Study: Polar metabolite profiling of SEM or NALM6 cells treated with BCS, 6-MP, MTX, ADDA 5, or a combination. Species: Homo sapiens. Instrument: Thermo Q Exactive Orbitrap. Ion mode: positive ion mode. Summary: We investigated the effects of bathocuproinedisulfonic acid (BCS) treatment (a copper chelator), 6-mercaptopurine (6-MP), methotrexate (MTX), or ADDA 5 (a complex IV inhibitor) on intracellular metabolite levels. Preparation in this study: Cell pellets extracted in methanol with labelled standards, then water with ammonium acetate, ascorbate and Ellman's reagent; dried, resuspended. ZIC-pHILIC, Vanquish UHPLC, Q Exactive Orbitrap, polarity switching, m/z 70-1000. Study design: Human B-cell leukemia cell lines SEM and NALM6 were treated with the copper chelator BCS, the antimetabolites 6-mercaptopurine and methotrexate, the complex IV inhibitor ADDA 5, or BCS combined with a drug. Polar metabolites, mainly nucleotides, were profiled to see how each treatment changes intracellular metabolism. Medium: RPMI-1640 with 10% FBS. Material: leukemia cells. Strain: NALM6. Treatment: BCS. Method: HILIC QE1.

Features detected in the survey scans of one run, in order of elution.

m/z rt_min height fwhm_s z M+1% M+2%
706.225 11.02 9.8e4 26 - - -
265.066 11.02 6.9e4 20 - - -
445.177 11.02 4.7e4 28 - - -
238.089 11.02 4.5e4 48 - - -
156.138 11.02 4.4e4 18 - - -
505.079 11.02 4.3e4 7 - - -
137.046 11.07 4.4e4 54 - - -
277.102 11.10 7.1e4 16 - - -
439.224 11.10 5.6e4 79 - - -
152.056 11.10 4.6e4 15 - - -
333.055 11.10 3.9e4 16 - - -
195.135 11.13 5.6e4 65 - - -
150.018 11.13 5.0e4 44 - - -
135.055 11.13 4.3e4 39 - - -
477.082 11.13 4.2e4 23 - - -
495.108 11.13 4.2e4 13 - - -
198.185 11.13 3.7e4 30 - - -
396.998 11.13 3.5e4 13 - - -
454.096 11.15 2.9e5 13 1 17 -
710.221 11.15 1.6e5 16 - - -
142.122 11.15 4.1e4 7 - - -
134.966 11.15 3.3e4 11 - - -
117.113 11.15 3.3e4 8 - - -
124.082 11.18 3.5e5 25 - - -
163.079 11.18 3.2e5 41 - - -
710.363 11.18 1.6e5 11 - - -
203.150 11.18 1.0e5 25 - - -
706.082 11.18 6.0e4 21 - - -
617.822 11.18 5.4e4 11 - - -
144.065 11.21 4.7e5 52 - - -
142.938 11.21 5.6e4 11 - - -
204.086 11.21 3.7e4 21 - - -
206.066 11.21 3.5e4 64 - - -
263.087 11.24 2.2e5 15 - - -
828.088 11.24 1.5e5 26 - - -
88.112 11.24 6.0e4 90 - - -
214.180 11.24 4.0e4 84 - - -
163.111 11.24 3.5e4 20 - - -
271.053 11.24 3.4e4 8 - - -
249.071 11.26 1.7e5 16 - - -
245.076 11.26 1.3e5 16 - - -
675.168 11.26 8.6e4 16 - - -
115.039 11.26 7.7e4 31 - - -
337.076 11.26 6.4e4 93 - - -
618.073 11.26 5.8e4 30 - - -
364.051 11.26 4.7e4 18 - - -
302.246 11.26 4.4e4 62 - - -
112.095 11.26 4.3e4 46 - - -
161.050 11.26 3.8e4 38 - - -
462.361 11.26 3.1e4 54 - - -
259.021 11.29 5.7e4 12 - - -
180.078 11.29 4.8e4 38 - - -
164.080 11.29 4.7e4 23 - - -
406.059 11.29 3.5e4 10 - - -
168.069 11.29 3.4e4 16 - - -
475.082 11.32 8.6e4 51 - - -
485.091 11.32 8.3e4 25 - - -
428.384 11.32 7.6e4 44 - - -
503.230 11.32 6.7e4 83 - - -
710.506 11.32 5.6e4 36 - - -
141.029 11.32 4.2e4 88 - - -
445.177 11.32 4.1e4 48 - - -
485.219 11.32 4.1e4 15 - - -
208.060 11.32 3.2e4 20 - - -
162.066 11.32 3.1e4 21 - - -
164.034 11.32 3.1e4 15 - - -
125.084 11.34 5.1e5 13 - - -
613.125 11.34 4.9e5 20 1 28 7
126.055 11.34 3.3e5 33 - - -
124.082 11.34 2.9e5 10 - - -
176.103 11.34 2.1e5 80 - - -
206.083 11.34 2.1e5 34 - - -
365.101 11.34 1.5e5 15 - - -
384.077 11.34 1.1e5 18 - - -
319.065 11.34 9.3e4 72 - - -
635.107 11.34 8.7e4 18 - - -
124.124 11.34 8.5e4 26 - - -
143.039 11.34 7.6e4 18 - - -
178.071 11.34 7.4e4 29 - - -
602.020 11.34 7.1e4 28 - - -
190.118 11.34 6.6e4 34 - - -
182.090 11.34 6.2e4 33 - - -
160.097 11.34 4.8e4 66 - - -
680.478 11.34 3.8e4 54 - - -
374.362 11.34 3.8e4 38 - - -
176.082 11.34 3.8e4 75 - - -
343.147 11.34 3.8e4 61 - - -
212.164 11.34 3.5e4 64 - - -
118.122 11.34 3.5e4 23 - - -
142.122 11.34 3.4e4 74 - - -
226.159 11.34 3.3e4 21 - - -
122.060 11.34 3.3e4 12 - - -
547.971 11.34 3.2e4 15 - - -
113.034 11.34 3.1e4 18 - - -
444.031 11.37 3.7e5 25 - - -
320.061 11.37 2.3e5 15 - - -
284.060 11.37 1.5e5 21 - - -
506.958 11.37 8.8e4 16 - - -
205.086 11.37 8.0e4 25 - - -
261.993 11.37 6.8e4 12 - - -
466.013 11.37 6.7e4 12 - - -
245.040 11.37 5.3e4 16 - - -
145.069 11.37 4.2e4 36 - - -
239.012 11.37 4.1e4 56 - - -
194.045 11.37 3.9e4 30 - - -
368.165 11.37 3.8e4 49 - - -
546.047 11.37 3.7e4 18 - - -
283.063 11.37 3.6e4 16 - - -
188.128 11.37 3.4e4 87 - - -
387.165 11.37 3.4e4 30 - - -
191.066 11.37 3.3e4 15 - - -
178.159 11.37 3.2e4 33 - - -
484.975 11.40 3.6e5 20 1 10 -
621.568 11.40 7.6e4 21 - - -
121.076 11.40 3.7e4 31 - - -
502.002 11.43 2.1e5 20 - - -
827.921 11.43 1.3e5 39 3 111 -
260.185 11.43 3.5e4 39 - - -
474.991 11.43 3.3e4 12 - - -
709.934 11.45 2.8e5 43 - - -
310.008 11.45 1.4e5 18 - - -
292.981 11.45 1.0e5 16 - - -
314.963 11.45 7.7e4 16 - - -
712.219 11.45 4.5e4 28 - - -
176.994 11.48 1.1e5 16 - - -
710.077 11.51 2.6e5 13 - - -
621.318 11.51 9.4e4 15 - - -
828.589 11.51 9.3e4 41 - - -
712.504 11.54 5.5e4 15 - - -
617.946 11.54 4.4e4 15 - - -
363.066 11.56 4.9e5 13 1 12 -
125.084 11.56 4.8e5 7 - - -
124.092 11.56 2.6e5 21 - - -
124.083 11.56 2.6e5 8 - - -
400.969 11.56 9.8e4 10 - - -
702.981 11.56 7.4e4 8 - - -
263.123 11.56 7.1e4 43 - - -
152.056 11.56 6.9e4 25 - - -
396.077 11.56 5.9e4 11 - - -
417.969 11.56 5.5e4 16 - - -
440.961 11.56 4.9e4 16 - - -
379.098 11.56 4.2e4 10 - - -
385.048 11.56 4.1e4 11 - - -
286.139 11.56 3.8e4 59 - - -
495.109 11.56 3.6e4 31 - - -
345.056 11.56 3.3e4 13 - - -
337.087 11.56 3.3e4 15 - - -
341.003 11.59 6.4e5 8 - - -
362.985 11.59 5.2e5 8 - - -
362.082 11.59 4.1e5 8 - - -
124.082 11.59 3.5e5 13 - - -
384.966 11.59 2.5e5 8 - - -
208.045 11.59 2.2e5 16 - - -
124.093 11.59 2.0e5 5 - - -
361.039 11.59 1.9e5 20 - - -
606.083 11.59 1.7e5 13 1 30 -
461.103 11.59 1.1e5 15 - - -
378.066 11.59 9.9e4 16 - - -
340.019 11.59 6.8e4 10 - - -
75.100 11.59 6.4e4 33 - - -
416.985 11.59 6.0e4 28 - - -
445.034 11.59 5.8e4 25 - - -
398.092 11.59 5.8e4 10 - - -
384.064 11.59 5.5e4 8 - - -
507.109 11.59 5.5e4 39 - - -
445.382 11.59 4.7e4 74 - - -
400.940 11.59 4.4e4 8 - - -
344.060 11.59 4.3e4 16 - - -
382.959 11.59 4.2e4 11 - - -
319.076 11.59 4.1e4 20 - - -
168.029 11.59 4.0e4 36 - - -
406.948 11.59 3.9e4 15 - - -
190.107 11.59 3.3e4 41 - - -
278.120 11.59 3.3e4 11 - - -
194.084 11.59 3.1e4 28 - - -
209.055 11.59 3.1e4 13 - - -
621.443 11.62 6.8e4 30 - - -
709.791 11.65 1.1e5 11 - - -
709.647 11.65 7.1e4 36 - - -
993.703 11.67 4.3e4 15 - - -
830.586 11.67 4.0e4 31 2 83 -
706.081 11.67 3.8e4 8 - - -
383.021 11.70 1.3e5 20 - - -
359.058 11.70 7.5e4 38 - - -
603.140 11.70 3.3e4 15 - - -
483.991 11.73 1.9e5 23 1 14 -
353.003 11.73 5.5e4 11 - - -
283.063 11.73 4.1e4 15 - - -
364.087 11.73 3.3e4 16 - - -
367.096 11.73 3.2e4 13 - - -
505.973 11.73 3.1e4 8 - - -
828.422 11.76 1.1e5 69 - - -
320.001 11.76 5.2e4 21 - - -
830.753 11.76 4.0e4 18 - - -
284.991 11.78 4.1e4 18 - - -
573.047 11.78 3.1e4 15 - - -
125.084 11.81 3.5e5 13 - - -
243.965 11.81 1.3e5 20 - - -
284.069 11.81 7.3e4 25 - - -
255.043 11.81 7.2e4 20 - - -
